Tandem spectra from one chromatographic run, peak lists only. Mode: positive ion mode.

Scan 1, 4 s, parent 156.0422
over 25%: [72.937,113.964,156.042]
up to 25%: [73.938,74.097,90.948,114.967,115.964,130.063,131.974,132.959]

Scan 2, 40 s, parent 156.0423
over 25%: [72.937,113.964,156.042]
up to 25%: [74.097,74.938,90.948,114.966,115.964,130.064,131.974,132.976]

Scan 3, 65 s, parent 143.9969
over 25%: [84.960,122.019]
up to 25%: [97.008,102.970,120.024,120.981,121.966]

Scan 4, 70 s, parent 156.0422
over 25%: [72.937,74.097,113.963,156.042]
up to 25%: [59.081,74.938,76.975,90.948,114.965,115.964,127.910,130.062,131.974]

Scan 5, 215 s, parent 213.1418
over 25%: [145.043,195.131,213.142]
up to 25%: [107.141,129.048,131.027]

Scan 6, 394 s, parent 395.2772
over 25%: [395.277]
up to 25%: [159.926,189.088,230.143,270.340,351.365]

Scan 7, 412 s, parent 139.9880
over 25%: [74.097,116.972]
up to 25%: [56.965,57.935,58.066,67.935,72.937,98.961,98.984,114.089,139.988]

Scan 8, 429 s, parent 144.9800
over 25%: [121.966]
up to 25%: [62.930,103.956,144.982]

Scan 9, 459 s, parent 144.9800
over 25%: [121.966]
up to 25%: [62.929,103.956,144.982]

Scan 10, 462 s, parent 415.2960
over 25%: [376.319,377.323]
up to 25%: [50.932,77.098,119.086,172.000,205.830,213.236,378.324,415.294]

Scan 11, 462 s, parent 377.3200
over 25%: [377.323]
up to 25%: [58.983,135.978]

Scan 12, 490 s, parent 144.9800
over 25%: [121.966]
up to 25%: [62.929,103.956,144.982]

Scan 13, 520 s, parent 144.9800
over 25%: [121.966]
up to 25%: [62.929,103.956,144.982]

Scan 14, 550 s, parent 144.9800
over 25%: [121.966]
up to 25%: [62.929,103.956,144.982]

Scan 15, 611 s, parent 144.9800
over 25%: [121.966]
up to 25%: [62.929,103.955,120.965,144.982]

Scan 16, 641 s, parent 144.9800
over 25%: [121.966]
up to 25%: [62.929,103.956,120.965]

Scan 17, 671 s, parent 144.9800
over 25%: [121.966]
up to 25%: [62.929,103.955,120.965]

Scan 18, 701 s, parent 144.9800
over 25%: [121.966]
up to 25%: [62.929,103.956,144.982]

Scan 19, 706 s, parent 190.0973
over 25%: [190.096]
up to 25%: [89.006,107.060,108.056,108.063,125.071,147.092,148.087,149.071,149.082,152.175,162.103,163.086,163.098,172.087,173.082]

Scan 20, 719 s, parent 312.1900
over 25%: [84.960,174.900,192.911,220.906,248.901,266.911]
up to 25%: [61.993,148.087,210.922,213.114,230.140,230.890,238.917,254.140,257.060,259.773,312.193]

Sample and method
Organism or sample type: Mus musculus
Acquired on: Q Exactive
Study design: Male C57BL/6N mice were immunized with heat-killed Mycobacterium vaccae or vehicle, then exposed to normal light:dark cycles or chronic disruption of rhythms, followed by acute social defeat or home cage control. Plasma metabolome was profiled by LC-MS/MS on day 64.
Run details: material: blood plasma; treatment: vehicle (borate-buffered saline); method: C18 reverse phase, positive mode, Q Exactive; time: day 64; setting: normal light:dark cycle; latitude and longitude as deposited: 40.10 N, 107.25 W; social defeat: yes; strain: C57BL/6N
Title: ONR Primary - plasma
Tags: GNPS, sleep, metabolomics
Accession: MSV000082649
